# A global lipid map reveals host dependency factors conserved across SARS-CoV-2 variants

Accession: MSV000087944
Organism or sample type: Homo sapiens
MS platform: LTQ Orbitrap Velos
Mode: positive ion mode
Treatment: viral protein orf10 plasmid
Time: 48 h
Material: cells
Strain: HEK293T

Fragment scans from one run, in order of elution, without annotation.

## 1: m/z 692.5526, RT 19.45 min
strong (>30%): 184.0740
medium (5-30%): 185.0776 186.0784 692.5552

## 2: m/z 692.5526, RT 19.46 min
strong (>30%): 184.0490
medium (5-30%): 185.0459 186.0568
weak (<5%): 451.3719 452.3799

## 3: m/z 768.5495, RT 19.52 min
strong (>30%): 146.9825 184.0742 563.5060 585.4882
medium (5-30%): 709.4814 768.5578
weak (<5%): 627.5305

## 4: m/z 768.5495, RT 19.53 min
strong (>30%): 709.7637
medium (5-30%): 585.5128 626.6315 627.5667
weak (<5%): 708.9328

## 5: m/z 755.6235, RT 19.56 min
strong (>30%): 184.0687
medium (5-30%): 185.0574 186.0893 695.7154 696.6644

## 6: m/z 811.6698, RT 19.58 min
strong (>30%): 753.6984
medium (5-30%): 184.0471 529.4456 627.6762 714.7693 794.7360
weak (<5%): 208.1153 506.4028 528.3934 667.5209 768.7021

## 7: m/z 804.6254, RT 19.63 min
strong (>30%): 605.5524
medium (5-30%): 619.6844 746.5757
weak (<5%): 761.4115

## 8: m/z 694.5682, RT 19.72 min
strong (>30%): 184.0004 185.0236
medium (5-30%): 186.0138

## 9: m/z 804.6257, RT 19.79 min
strong (>30%): 605.5416 619.6002
medium (5-30%): 663.5720 744.5892 745.4929 746.5682
weak (<5%): 183.9915 681.4467

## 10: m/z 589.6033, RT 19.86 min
strong (>30%): 513.7316 531.5801
medium (5-30%): 149.1491 251.3106 441.2778 532.2840 571.5029
weak (<5%): 135.1257 375.4452 407.1909 575.3358

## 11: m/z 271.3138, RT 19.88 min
strong (>30%): 113.0994 240.1697 253.0278
medium (5-30%): 135.1703 150.0927 165.1881 215.2045 243.2532

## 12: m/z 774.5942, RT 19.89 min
strong (>30%): 184.0745 385.3909 390.3422
medium (5-30%): 185.0683 756.6674
weak (<5%): 186.1034

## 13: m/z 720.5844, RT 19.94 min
strong (>30%): 184.0744
medium (5-30%): 185.0780 186.0787

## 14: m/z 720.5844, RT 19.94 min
strong (>30%): 184.0787
medium (5-30%): 185.0785 186.0849

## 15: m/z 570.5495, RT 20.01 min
strong (>30%): 225.1841 272.2556
medium (5-30%): 123.1274 135.1442 149.0777 254.2504 271.3248 328.2969 496.4679
weak (<5%): 121.0843 137.1256 151.1669 153.1651 158.1298 163.1606 172.2139 207.1548

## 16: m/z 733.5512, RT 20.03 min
strong (>30%): 120.9668 164.0093 570.5506 592.5327
medium (5-30%): 184.0744 448.2841 690.5101 733.5524
weak (<5%): 145.9986 225.2225 401.2083

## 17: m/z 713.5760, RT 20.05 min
strong (>30%): 572.5566
medium (5-30%): 570.5488 571.5565

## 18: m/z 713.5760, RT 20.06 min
strong (>30%): 572.5939
medium (5-30%): 570.6174 571.6836

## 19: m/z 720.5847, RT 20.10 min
strong (>30%): 184.0743
medium (5-30%): 185.0779 186.0787

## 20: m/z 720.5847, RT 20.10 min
strong (>30%): 184.0453
medium (5-30%): 185.0452 186.0417

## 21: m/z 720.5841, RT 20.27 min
strong (>30%): 184.0743
medium (5-30%): 185.0779 186.0786

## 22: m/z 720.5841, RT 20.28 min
strong (>30%): 184.0540
medium (5-30%): 185.0602 186.0333 720.5737

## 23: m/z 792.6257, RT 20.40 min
strong (>30%): 607.6549 651.6085 733.7042 734.6727
medium (5-30%): 184.1399 605.7399 606.6904 732.7312 749.5651 774.7684
weak (<5%): 593.6613

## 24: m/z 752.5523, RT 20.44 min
strong (>30%): 364.3126 365.2874 366.3073 388.3425 389.3568 391.3080 734.5347
medium (5-30%): 361.4323 362.3213 363.3932 387.3372 390.3318 392.3889 611.6487 693.5425 709.4705

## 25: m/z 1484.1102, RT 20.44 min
strong (>30%): 1113.2914 1117.8851 1118.4915 1125.4343
medium (5-30%): 735.6892 741.6838 748.7281 749.7042 751.6764 762.6337 764.6105 838.0132 908.2091 989.6637 1066.0354 1131.6974
weak (<5%): 820.8104

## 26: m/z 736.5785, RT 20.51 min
strong (>30%): 184.0742
medium (5-30%): 185.0779 186.0787

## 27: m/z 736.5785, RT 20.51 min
strong (>30%): 184.0311
medium (5-30%): 185.0362 186.0540

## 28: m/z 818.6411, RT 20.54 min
strong (>30%): 184.0691 760.7086
medium (5-30%): 578.4061 633.7106 677.6367 758.7343 760.0037

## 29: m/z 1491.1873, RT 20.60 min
strong (>30%): 731.6104 760.5626 943.6758
medium (5-30%): 730.6720 761.5784 774.6337 943.0104
weak (<5%): 745.7132

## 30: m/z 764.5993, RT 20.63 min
strong (>30%): 184.0742 185.0777 186.0786
medium (5-30%): 187.0820

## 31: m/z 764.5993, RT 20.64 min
strong (>30%): 184.0172 184.9824 186.0047
medium (5-30%): 187.0784

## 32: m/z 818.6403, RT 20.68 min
strong (>30%): 760.6354
medium (5-30%): 633.6726 677.7017 759.5881
weak (<5%): 184.0471

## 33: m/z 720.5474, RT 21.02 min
strong (>30%): 579.6131
medium (5-30%): 577.6167 578.6465

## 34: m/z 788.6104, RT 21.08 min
strong (>30%): 184.0290
medium (5-30%): 185.0515 506.2930
weak (<5%): 186.0636

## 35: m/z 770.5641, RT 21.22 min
strong (>30%): 629.6123
medium (5-30%): 184.0522 627.5794 628.7409
weak (<5%): 726.5419

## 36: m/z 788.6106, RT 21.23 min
strong (>30%): 184.0744
medium (5-30%): 185.0779 186.0788
weak (<5%): 506.2645

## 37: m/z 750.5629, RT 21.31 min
strong (>30%): 184.0744
medium (5-30%): 185.0780 186.0787
weak (<5%): 146.9831

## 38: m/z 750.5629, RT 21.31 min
strong (>30%): 184.0375 706.6024
medium (5-30%): 185.0272 186.1314 364.4015 386.1322 392.3273 608.6135 625.5887 626.6494 663.5238 705.9055 707.5538
weak (<5%): 359.4049 387.3294 627.5732 732.6470

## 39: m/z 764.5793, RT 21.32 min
strong (>30%): 378.3560 387.3571
medium (5-30%): 361.3577 404.3123 746.7021
weak (<5%): 184.0941

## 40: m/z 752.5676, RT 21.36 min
strong (>30%): 363.4038 364.3481 390.3362 611.5558
medium (5-30%): 389.4360 734.6434
weak (<5%): 184.1019 693.5446
